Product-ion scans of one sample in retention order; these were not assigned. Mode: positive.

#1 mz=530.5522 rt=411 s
MZ,rel. int.
117.0909,2
242.2844,100
243.2885,24

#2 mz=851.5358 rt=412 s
MZ,rel. int.
87.0406,3
139.0845,2
145.0922,2
152.9967,1
163.0959,1
168.9455,2
188.0904,1
221.1583,2
240.9487,2
242.2817,4
243.2925,2
272.1771,1
279.1714,1
307.1866,1
377.3308,2
378.2573,1
415.2429,1
427.2857,2
505.3708,2
525.4109,1
629.1635,1
747.4900,1
748.4888,2
800.5974,1
805.5227,9
806.5336,8
807.5277,2
834.5234,1
835.7633,2
836.7909,2
838.3896,1
847.5809,9
848.0749,2
848.5808,6
849.5887,3
851.5331,100

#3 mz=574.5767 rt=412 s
MZ,rel. int.
242.2840,100
243.2874,20
574.5781,6

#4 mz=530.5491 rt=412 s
MZ,rel. int.
242.2839,100
243.2885,14
527.4280,2

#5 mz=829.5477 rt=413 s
MZ,rel. int.
87.0442,100
88.0462,9
95.0850,2
101.0933,3
117.0900,8
145.0860,4
162.0953,3
175.1323,3
188.9844,3
203.1265,36
205.1339,3
223.1435,2
233.1752,8
241.1751,3
242.2849,12
243.2895,4
261.1734,10
262.1722,10
279.0708,2
281.7876,3
284.8185,3
304.1817,4
313.1619,3
319.2078,9
320.2084,4
355.2852,5
381.3269,3
395.2956,3
426.3211,3
435.3044,3
465.3416,3
485.3222,4
626.3171,3
664.3004,3
752.4287,2
827.4453,3

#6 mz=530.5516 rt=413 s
MZ,rel. int.
117.0916,4
175.1335,4
242.2841,100
243.2867,17

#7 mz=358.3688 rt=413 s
MZ,rel. int.
85.1031,3
118.0733,2
127.0778,1
131.0898,2
133.0996,2
138.1359,1
163.1557,2
185.1596,2
211.1503,1
296.2950,2
312.3295,2
314.3547,1
315.2941,3
320.8868,2
333.2961,3
334.3033,4
340.3514,2
341.3585,1
342.2513,2
356.2849,72
356.3466,3
358.3682,100

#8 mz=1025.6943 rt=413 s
MZ,rel. int.
81.0695,2
101.0932,1
115.0746,6
117.0884,6
175.1301,2
198.1183,1
203.1821,2
227.1783,1
231.1574,1
233.1796,3
374.1930,1
385.1461,1
477.0268,1
506.0639,1
657.4641,1
713.4059,1
716.5032,1
885.0151,1
894.6207,1
905.4716,2
948.2170,1
961.5153,2
1005.7758,1
1006.0685,1
1006.6013,1
1006.7500,1
1007.6392,1
1010.4627,1
1011.8284,1
1012.6362,1
1021.7461,6
1022.4058,1
1022.7579,12
1023.7571,5
1024.0746,1
1025.7012,100

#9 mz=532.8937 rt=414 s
MZ,rel. int.
87.0432,3
115.0771,2
117.0914,14
175.1318,14
176.1395,3
204.1503,2
233.1749,6
242.2845,89
243.2885,17
531.3867,100

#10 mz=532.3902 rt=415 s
MZ,rel. int.
99.0798,5
108.0855,3
115.0735,5
117.0906,58
118.0954,6
135.1031,3
146.1131,13
166.1269,3
175.1324,43
176.1376,2
204.1552,12
233.1754,23
234.1800,5
242.2840,100
243.2870,19
291.2192,5
349.2559,4
477.2535,3
530.4149,4
532.3909,47

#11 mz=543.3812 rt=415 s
MZ,rel. int.
81.0290,17
99.0791,5
101.0998,3
115.0758,3
117.0910,65
135.0479,4
147.1188,4
157.1033,11
173.1145,3
175.1342,44
176.1363,3
186.1247,19
204.1516,6
215.1454,14
233.1732,26
234.1898,3
242.1794,4
242.2833,53
243.2947,5
244.1712,12
255.1553,6
273.1889,7
291.2137,6
313.2969,4
349.2560,3
350.2618,3
391.2957,4
447.2946,3
487.3165,10
505.3320,4
523.3922,4
532.4030,4
540.4045,4
541.4267,3
541.5031,100
543.3732,9

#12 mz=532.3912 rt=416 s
MZ,rel. int.
87.0447,2
99.0797,7
101.0961,5
108.0873,2
115.0765,6
117.0907,100
118.0938,7
135.1004,4
137.1059,5
146.1129,14
157.1235,2
166.1267,3
175.1327,77
176.1372,9
204.1550,13
233.1747,30
234.1784,2
242.2852,30
243.2856,5
291.2176,7
349.2552,4
532.3907,33

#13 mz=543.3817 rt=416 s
MZ,rel. int.
76.0752,2
81.0298,11
99.0800,5
113.0772,2
117.0908,46
131.0865,2
135.1002,2
175.1329,26
176.1375,2
186.1237,17
204.1538,3
215.1433,4
233.1730,15
242.2860,12
243.2864,3
289.2178,3
290.2238,2
291.2122,3
313.1989,3
331.2095,2
331.3002,4
371.2351,3
389.2501,3
429.2747,2
541.3597,2
541.4022,3
541.5009,100

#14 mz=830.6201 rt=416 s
MZ,rel. int.
81.0714,3
87.0450,5
99.0802,18
101.0959,7
115.0741,5
117.0914,7
139.0724,2
157.1222,24
158.1270,2
171.0137,2
173.1186,2
175.1353,7
176.8204,2
215.1618,2
216.1743,3
233.1726,5
242.2863,6
243.2915,2
262.1811,2
273.2015,2
308.1280,2
331.2500,2
332.2494,2
349.2617,2
587.3390,2
663.4836,2
735.6155,2
793.5264,8
793.6443,2
794.5186,2
794.5573,2
803.0774,2
813.6041,4
814.5958,4
827.6816,2
830.6177,100

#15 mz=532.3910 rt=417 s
MZ,rel. int.
99.0807,5
101.0938,2
115.0746,6
117.0908,100
118.0940,8
135.1006,3
137.1048,3
146.1120,16
175.1328,75
176.1369,6
204.1540,14
233.1740,33
234.1768,3
242.2848,15
243.2887,4
291.2152,8
349.2552,4
407.2981,2
532.3911,8

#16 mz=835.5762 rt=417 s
MZ,rel. int.
99.0803,1
157.1209,1
242.2829,2
793.5284,2
794.5355,1
831.6202,3
832.6234,2
833.6172,1
835.5764,100

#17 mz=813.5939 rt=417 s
MZ,rel. int.
81.0705,4
99.0803,43
100.0824,3
101.0959,8
115.0751,11
117.0911,18
133.0843,2
157.1221,100
158.1252,13
159.1397,4
175.1335,7
215.1645,28
216.1706,7
233.1760,7
242.2842,4
273.2028,9
274.2068,3
291.2152,6
331.2496,6
349.2558,3
367.2763,3
465.3485,2
813.5917,9

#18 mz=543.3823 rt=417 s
MZ,rel. int.
81.0305,13
99.0783,6
101.0964,5
115.0789,3
117.0909,66
118.0945,5
175.1328,39
176.1355,4
186.1228,21
215.1450,11
233.1732,20
242.2839,17
243.2859,5
244.1696,4
245.1716,3
273.2031,3
289.2177,4
291.2169,9
313.2002,2
349.2569,3
371.2357,4
389.2502,3
407.3012,4
541.4116,3
541.5013,100

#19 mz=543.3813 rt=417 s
MZ,rel. int.
81.0311,21
99.0801,11
101.0965,4
115.0759,6
117.0909,100
118.0945,10
135.1006,4
146.1118,3
157.1052,8
175.1328,49
176.1351,5
177.1318,2
186.1239,27
204.1547,4
215.1464,11
233.1745,29
234.1781,7
242.2836,16
243.2905,3
244.1643,4
273.1864,3
289.2240,3
291.2140,16
292.2146,2
313.1951,2
331.2029,2
349.2577,9
371.2380,4
389.2557,5
407.2985,4
429.2823,2
447.2933,4
465.3378,2
541.4240,2
541.5012,92

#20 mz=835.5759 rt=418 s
MZ,rel. int.
157.1216,1
242.2861,1
793.5283,3
794.5283,1
831.6244,3
832.6292,2
835.5762,100

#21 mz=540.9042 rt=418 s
MZ,rel. int.
81.0309,19
99.0798,8
101.0979,2
113.0760,3
115.0745,4
117.0905,100
118.0943,5
135.0998,3
146.1121,4
157.1050,3
157.1230,3
175.1330,61
176.1374,5
186.1253,15
204.1534,3
215.1496,9
233.1756,39
234.1754,4
242.2851,25
243.2878,6
244.1674,5
251.1810,3
262.1940,3
273.1847,5
291.2178,11
292.2235,2
313.1975,3
331.2086,3
349.2553,6
389.2509,7
407.3046,5
429.2854,4
447.3029,2
505.3282,2

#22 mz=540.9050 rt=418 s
MZ,rel. int.
77.0602,2
81.0317,14
99.0797,9
101.0951,3
115.0749,5
117.0908,100
118.0947,7
157.1028,3
175.1331,61
176.1335,4
186.1246,22
204.1558,4
215.1443,18
233.1749,29
234.1777,4
242.2856,16
243.2855,3
244.1640,6
255.1563,4
262.1983,4
273.1904,3
291.2152,10
313.1998,4
331.2134,3
349.2607,5
371.2424,4
389.2483,3
407.2980,5
429.2863,3
447.2881,3
487.3261,2

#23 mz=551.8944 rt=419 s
MZ,rel. int.
81.0308,22
99.0796,14
117.0908,91
118.0942,7
157.1190,8
175.1320,36
186.1244,58
215.1459,61
233.1758,37
242.2847,100
243.2863,10
244.1659,21
273.1856,24
291.2216,21
302.2072,9
311.2397,10
331.2141,13
371.2432,11
389.2489,13
487.3212,11
505.3427,7
540.9235,6
543.3838,20
543.8832,14
545.3607,11
551.8989,14

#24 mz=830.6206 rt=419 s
MZ,rel. int.
87.0444,2
89.0578,1
99.0798,16
101.0948,2
115.0741,2
117.0895,6
121.1080,2
127.0788,2
157.1219,27
175.1339,4
178.0741,1
203.1232,2
215.1633,5
216.1709,4
242.2829,3
247.0088,1
252.1952,2
260.1764,1
273.2094,2
274.1983,1
278.1561,1
290.1993,1
295.1885,1
331.2119,1
331.2490,2
350.2582,2
389.3040,1
447.3416,1
466.3451,1
664.9553,1
793.5257,6
794.5427,4
813.5992,6
814.5892,2
828.6445,1
830.6231,100

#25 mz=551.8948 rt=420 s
MZ,rel. int.
81.0318,19
99.0785,5
101.0956,13
108.0874,5
115.0799,5
117.0907,100
118.0941,15
135.1007,7
157.1063,5
175.1324,51
186.1243,43
187.1299,5
204.1527,7
215.1459,23
233.1732,33
242.2829,28
243.2879,13
244.1631,20
273.1898,12
291.2139,15
302.2034,8
313.1972,10
313.2545,6
349.2615,7
371.2377,6
387.2394,7
487.3318,6
505.3355,5
543.3831,12
543.8811,12
551.8997,7

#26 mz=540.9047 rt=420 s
MZ,rel. int.
81.0310,18
99.0816,8
101.0978,5
108.0851,4
115.0751,8
117.0904,100
118.0950,7
135.1001,3
157.1012,7
157.1202,5
175.1328,60
176.1357,7
186.1246,32
204.1559,10
215.1444,16
233.1754,39
234.1775,6
242.2846,20
243.2880,3
244.1663,8
251.1853,4
262.1956,5
291.2163,13
292.2228,3
313.2001,3
349.2594,5
350.2641,2
367.2706,3
371.2345,3
389.2524,4
407.2978,5
408.2999,3
429.2852,4
447.2910,4
487.3244,3
505.3358,5

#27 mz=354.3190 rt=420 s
MZ,rel. int.
75.0265,14
77.0049,20
85.0479,4
85.1018,7
89.0414,4
93.0372,7
95.0153,14
97.0466,3
99.0639,9
101.0398,4
107.0533,4
111.1202,4
113.0768,7
115.0571,4
117.0741,26
121.0659,9
129.0736,5
131.0884,17
132.0936,3
135.0843,7
147.0844,11
149.0977,11
263.2425,4
295.2812,4
313.2908,22
314.2945,7
315.2946,5
331.3022,100
332.3091,33
333.3041,5
335.2900,6
336.2986,3
338.3416,5
349.3082,11
350.3187,3
354.3190,60

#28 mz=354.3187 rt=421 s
MZ,rel. int.
75.0256,11
77.0056,14
79.0214,5
83.0859,3
85.1027,2
93.0380,2
95.0151,22
97.0473,3
97.0988,2
99.0632,3
99.1150,3
111.1169,4
117.0716,13
127.0925,2
131.0885,14
132.0953,3
135.0811,5
135.1198,2
145.1053,5
147.0845,10
149.0977,3
153.0940,2
251.2752,2
295.2857,7
313.2916,31
314.2946,7
315.2988,4
322.3348,2
331.3031,100
332.3071,25
333.3011,6
338.3400,18
349.3124,15
351.3095,2
352.2872,3
354.3203,66

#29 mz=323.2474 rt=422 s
MZ,rel. int.
80.0231,48
83.0859,70
87.0429,60
87.0769,44
93.0668,64
95.0853,96
101.0328,36
121.1020,48
123.1150,42
124.1202,50
125.1283,44
131.0829,52
147.1153,34
149.1327,100
151.1474,78
163.0748,56
165.1627,54
171.1391,40
181.1223,48
186.2190,34
193.1593,50
199.1149,86
206.1879,56
207.1646,42
263.2736,42
265.2523,48
271.2342,40
273.2539,58
276.2696,46
279.2670,38
303.8455,70
305.2887,76
306.2717,50
321.2330,64
321.2928,42
321.3154,68

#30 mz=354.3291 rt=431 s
MZ,rel. int.
75.0252,7
77.0051,14
83.0860,4
93.0372,5
95.0155,7
95.0848,2
97.1031,3
99.0631,5
99.1168,4
100.0758,3
101.0418,3
107.0526,2
111.1166,2
113.0796,3
114.0795,3
117.0736,14
131.0883,14
135.0828,2
137.1324,2
147.0840,7
149.0999,3
159.1181,3
295.2828,2
310.3111,16
311.3121,2
313.2932,20
314.2928,3
331.3025,100
332.3052,20
333.3061,3
338.3412,18
349.3141,15
350.3132,3
351.3109,2
352.2724,3

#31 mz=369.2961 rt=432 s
MZ,rel. int.
88.0454,3
116.0751,4
119.0829,3
134.1032,4
135.0490,3
149.1275,4
153.1658,4
157.1028,3
159.0612,4
185.0875,4
195.1305,3
200.1201,3
207.2117,4
209.1212,4
216.0664,3
219.1735,4
227.1834,5
229.1791,4
233.2245,2
235.1601,4
247.2441,4
257.1865,5
267.0081,5
271.2003,3
284.9845,4
301.0268,4
317.2504,5
338.1796,5
346.2816,4
350.3180,3
351.3075,3
355.0593,4
367.2879,6
367.3121,11
367.3471,8
369.2988,100

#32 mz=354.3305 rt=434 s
MZ,rel. int.
75.0254,6
77.0052,10
81.0699,3
83.0850,4
93.0351,6
95.0157,9
97.1013,6
99.0630,3
107.0531,2
111.1165,4
113.0280,2
117.0737,8
121.0680,2
125.1315,3
131.0876,14
135.0822,2
141.1285,3
147.0835,7
149.0986,4
295.2803,3
309.3155,2
313.2935,24
314.2942,8
319.2968,3
331.3032,100
332.3061,23
333.3032,6
337.3127,3
338.3410,7
349.3116,9

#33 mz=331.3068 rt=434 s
MZ,rel. int.
75.0240,20
76.9893,16
77.0063,21
85.0480,18
89.0411,18
91.0505,22
99.0637,21
111.0598,16
117.0719,25
121.0735,17
123.1172,23
125.0596,22
127.1104,26
131.0906,44
143.1082,19
145.1027,15
147.1049,17
157.1276,21
161.1140,24
221.1603,23
223.1191,19
225.1497,29
240.2719,62
246.0338,15
247.2088,17
270.2752,36
271.2920,16
274.2130,29
303.2641,17
308.2051,14
313.2668,26
314.2965,15
328.8760,19
329.1741,15
329.2737,46
331.3020,100

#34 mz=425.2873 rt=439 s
MZ,rel. int.
86.1030,3
97.0991,3
111.1163,5
121.0985,2
123.0820,7
132.1058,2
133.0891,4
140.0791,3
147.1207,3
149.0397,3
178.0979,3
184.2189,3
195.1164,3
209.1200,3
225.1259,4
248.1981,2
257.2234,3
315.3032,2
320.3928,3
364.2265,2
365.2958,5
385.2510,2
389.3441,3
389.3748,4
404.3583,3
407.3026,3
407.3367,2
407.3763,3
407.8234,3
408.3318,2
413.1916,4
423.1172,2
423.3460,4
425.2867,100

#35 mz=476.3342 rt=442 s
MZ,rel. int.
81.0312,62
99.0805,100
100.0859,26
105.0414,10
117.0908,45
118.0956,10
135.0824,10
147.1081,9
157.1231,83
171.0147,25
172.1188,10
175.1322,40
177.1174,11
197.1188,10
206.1492,14
213.8970,9
215.1681,18
233.1808,39
234.1790,11
235.1587,15
251.0452,20
264.1903,9
291.2189,14
308.1138,10
331.2775,10
363.1811,12
364.1753,9
371.2346,11
372.2416,11
419.2336,20
429.2870,25
433.2992,18
438.3465,11
448.2924,11
473.3339,23
474.3018,10

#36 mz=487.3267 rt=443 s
MZ,rel. int.
85.1029,4
97.1006,3
99.0770,2
136.8692,2
147.1189,3
157.1217,6
206.1391,2
239.1060,5
240.2702,2
247.0118,3
265.1832,2
272.2599,2
298.2761,2
355.2863,2
407.2961,4
431.3154,2
467.3401,4
469.3432,4
471.3697,2
472.3849,2
479.2340,2
485.3302,6
485.3806,6
487.3274,100

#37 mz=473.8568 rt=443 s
MZ,rel. int.
76.0774,7
81.0299,30
99.0776,58
107.0844,7
108.0870,7
117.0919,58
118.0836,6
157.1238,66
159.8996,7
173.0119,8
173.1316,6
175.1342,20
177.1189,23
215.1671,27
224.1714,11
233.1719,17
234.1797,8
239.1140,6
245.1548,6
251.0442,10
255.1578,6
267.1669,6
273.2043,14
295.1878,8
298.2806,8
321.2128,7
363.1771,14
419.2321,11
429.2043,6
429.2841,11
430.2937,7
465.3404,10
471.3302,100
471.3984,8
472.2719,20
472.3333,24

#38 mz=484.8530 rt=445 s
MZ,rel. int.
81.0324,32
99.0794,27
112.8550,37
115.0758,29
116.1071,28
125.0950,32
143.1063,26
153.0019,62
155.0192,34
157.0710,26
157.0915,26
157.1220,96
163.1144,44
171.0142,100
172.0195,31
195.1157,38
199.1507,31
206.1337,34
207.0896,31
208.0887,36
235.1569,27
239.1078,48
241.1069,34
243.0325,26
284.1685,37
293.7114,27
296.1373,28
301.1592,25
387.2383,33
443.3579,26
466.8090,27
469.3315,26
469.3677,41
476.8524,41
481.3293,26

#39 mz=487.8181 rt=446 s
MZ,rel. int.
76.0770,22
98.0941,17
99.0824,19
101.0635,20
107.0914,17
145.1044,14
147.0617,14
154.0038,14
171.0114,28
171.1766,18
172.0223,22
175.1503,15
177.9383,16
189.0307,14
190.1572,16
204.0761,16
217.1169,14
218.1142,14
218.1936,13
229.0082,22
257.2276,17
295.2843,17
298.2350,15
310.1703,22
325.2488,20
330.1985,14
386.2992,16
389.2420,14
413.2689,14
439.2997,18
467.0599,15
467.3679,33
468.3750,13
469.2797,18
469.3479,19
485.3555,100

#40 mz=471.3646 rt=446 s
MZ,rel. int.
99.0440,6
99.0767,4
113.0434,6
137.0116,5
161.0727,4
171.0138,16
173.0125,4
179.1436,7
187.1633,7
188.0707,5
189.8845,5
194.9738,5
197.9691,5
231.2071,5
233.1684,13
239.1088,6
244.0365,4
249.2579,6
251.0477,8
271.2452,6
285.1107,6
291.2325,5
303.2365,4
311.1516,6
349.2574,4
363.1720,7
407.3006,6
417.3321,5
424.3129,4
433.2959,5
452.3546,4
468.3431,7
468.5426,10
469.3295,8
469.3727,6
471.3627,100

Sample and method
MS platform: maXis
Study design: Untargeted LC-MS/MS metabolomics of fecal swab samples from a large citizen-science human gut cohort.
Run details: run type: blank
Study: AmericanGut3K dataset
Repository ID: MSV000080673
